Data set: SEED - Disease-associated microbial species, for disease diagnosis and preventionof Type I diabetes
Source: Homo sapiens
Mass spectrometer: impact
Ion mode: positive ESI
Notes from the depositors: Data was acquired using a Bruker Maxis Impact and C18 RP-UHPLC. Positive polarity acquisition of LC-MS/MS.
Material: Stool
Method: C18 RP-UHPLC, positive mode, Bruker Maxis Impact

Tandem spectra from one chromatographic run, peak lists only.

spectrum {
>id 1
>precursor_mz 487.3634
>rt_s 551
158.9691/530
226.9525/486
240.9212/1178
411.3593/424
485.3251/441
487.3628/10000
}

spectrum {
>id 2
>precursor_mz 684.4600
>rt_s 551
367.1376/273
387.2036/264
680.9514/2869
681.4537/1958
681.9513/838
682.4601/998
682.5194/540
682.5903/336
684.4590/10000
}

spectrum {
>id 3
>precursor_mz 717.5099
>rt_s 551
117.0911/3457
351.2296/2922
371.2410/2445
389.2533/3298
409.2695/3701
438.2892/4297
447.2946/4495
467.3119/3542
505.3412/2406
715.5364/10000
}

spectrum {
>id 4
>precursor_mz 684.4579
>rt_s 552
365.1358/586
366.1395/494
661.4529/685
680.4597/408
680.9408/1964
681.4523/2561
682.4600/706
682.5357/655
682.9534/494
684.4578/10000
}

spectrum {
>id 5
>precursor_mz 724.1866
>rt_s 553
117.0934/9516
175.1336/8215
389.2529/9635
438.2895/6844
447.2933/7949
505.3310/9298
563.3770/10000
599.4366/6480
679.4525/5925
721.4975/9755
}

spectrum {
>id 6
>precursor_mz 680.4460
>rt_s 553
337.1056/4968
338.1129/1084
365.1369/10000
366.1403/2507
508.5149/1212
677.4656/1854
677.6096/890
678.4594/1309
678.5758/1304
680.4467/5244
}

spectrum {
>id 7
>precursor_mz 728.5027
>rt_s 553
724.9738/105
725.5016/3286
725.8374/4109
726.1713/2837
726.5057/1508
726.8415/574
728.5024/10000
}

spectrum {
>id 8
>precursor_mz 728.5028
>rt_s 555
725.5026/4214
725.8375/4929
725.9839/113
726.1705/3347
726.5046/1736
726.8410/637
728.5030/10000
}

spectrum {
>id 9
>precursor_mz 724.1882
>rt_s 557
117.0908/5934
389.2556/8043
409.2709/7909
438.2903/9007
447.2932/5866
467.3142/6680
505.3373/10000
621.4161/8350
679.4584/6109
721.4991/8111
}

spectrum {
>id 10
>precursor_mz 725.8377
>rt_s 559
409.2661/149
438.2909/236
447.2971/145
467.3117/190
496.3341/132
525.8551/142
563.3780/146
723.3987/301
723.4947/158
725.8371/10000
}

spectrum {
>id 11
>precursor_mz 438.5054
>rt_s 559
186.2205/273
436.3903/301
438.5051/10000
}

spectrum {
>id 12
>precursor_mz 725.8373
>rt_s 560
380.2486/167
409.2709/203
409.7680/119
438.2890/130
447.2967/119
467.3150/167
496.3327/156
679.4675/149
723.3948/337
725.8380/10000
}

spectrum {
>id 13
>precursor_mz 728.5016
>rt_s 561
725.5023/9004
725.8373/10000
726.1711/6943
726.5062/3496
726.8422/1375
728.5001/1096
}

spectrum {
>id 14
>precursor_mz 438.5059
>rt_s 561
322.8658/288
438.5054/10000
}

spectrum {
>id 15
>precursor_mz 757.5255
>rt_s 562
216.9239/62
226.9535/84
389.2564/66
447.2958/70
505.3366/71
563.3876/75
753.9986/73
754.5092/193
755.5640/273
757.5245/10000
}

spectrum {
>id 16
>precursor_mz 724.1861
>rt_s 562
380.2490/6085
409.2682/9014
438.2936/8895
447.2930/8054
467.3100/10000
496.3337/9066
525.3521/6588
554.3743/7068
563.3773/6588
621.4234/6154
}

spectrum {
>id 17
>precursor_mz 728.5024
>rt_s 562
725.5024/8652
725.8363/10000
726.1707/6865
726.5057/3481
726.8405/1322
728.5016/554
}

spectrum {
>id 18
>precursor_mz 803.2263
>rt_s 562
467.3112/246
467.8119/264
725.5187/288
725.8390/251
799.5925/812
800.0367/256
800.5944/759
801.5195/582
801.5747/844
803.2289/10000
}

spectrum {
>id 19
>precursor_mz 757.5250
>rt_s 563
175.1337/62
389.2493/68
505.3362/98
563.3813/74
754.4971/88
755.5688/176
757.5242/10000
}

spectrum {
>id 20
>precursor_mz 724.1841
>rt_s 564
409.2734/10000
409.7755/5176
438.2910/8481
467.3155/9209
467.8123/7046
496.3306/8213
525.3519/7715
621.4178/5591
721.5039/8315
722.4796/5718
}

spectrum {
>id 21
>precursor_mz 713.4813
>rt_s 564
117.0898/1141
175.1344/1400
380.2481/1615
389.2536/1054
409.2676/1738
438.2938/1591
438.7898/1233
447.2990/1102
711.5341/1786
713.4794/10000
}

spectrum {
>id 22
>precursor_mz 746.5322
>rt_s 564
117.0910/1401
447.2928/1260
505.3417/1186
563.3765/1144
725.5033/8613
725.8376/10000
726.1711/6104
726.5097/3140
726.8379/1718
744.8407/1121
}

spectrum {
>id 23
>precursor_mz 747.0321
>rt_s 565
117.0910/1420
175.1335/1067
389.2534/1181
447.2971/1511
505.3353/1015
725.5027/9170
725.8371/10000
726.1707/5176
726.5068/2671
726.8453/1025
}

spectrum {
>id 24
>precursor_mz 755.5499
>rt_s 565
117.0900/6738
175.1329/5879
389.2556/7070
447.2925/8315
505.3341/10000
563.3788/8735
621.4197/6411
679.4588/7031
752.5287/7417
753.5546/9395
}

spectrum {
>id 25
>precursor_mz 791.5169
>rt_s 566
725.5120/406
756.5190/721
757.0092/528
757.5253/10000
758.0244/7251
758.5281/4272
759.0239/1732
759.5285/548
789.5093/651
789.5665/1416
}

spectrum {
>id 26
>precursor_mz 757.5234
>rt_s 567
117.0910/60
389.2525/58
447.2975/57
505.3372/58
563.3781/59
621.4224/79
755.5670/79
757.5237/10000
}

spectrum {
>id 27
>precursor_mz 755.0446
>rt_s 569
115.0743/3088
331.2116/3103
389.2477/3088
447.2966/3245
505.3358/3745
563.3804/4185
621.4131/3040
751.5237/10000
752.5159/5107
753.4974/5000
}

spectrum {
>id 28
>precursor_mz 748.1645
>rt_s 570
725.5016/10000
725.8381/9268
726.1725/8472
726.5049/3618
726.8386/1464
744.5098/777
744.8469/1415
745.1837/1112
745.5330/989
746.5516/717
}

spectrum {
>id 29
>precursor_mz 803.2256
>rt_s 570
226.9550/313
409.2777/286
438.2874/256
438.7970/246
496.3336/292
563.3839/225
799.5903/670
800.6022/515
801.5510/547
803.2288/10000
}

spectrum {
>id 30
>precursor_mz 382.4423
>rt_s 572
214.2534/330
382.4431/10000
}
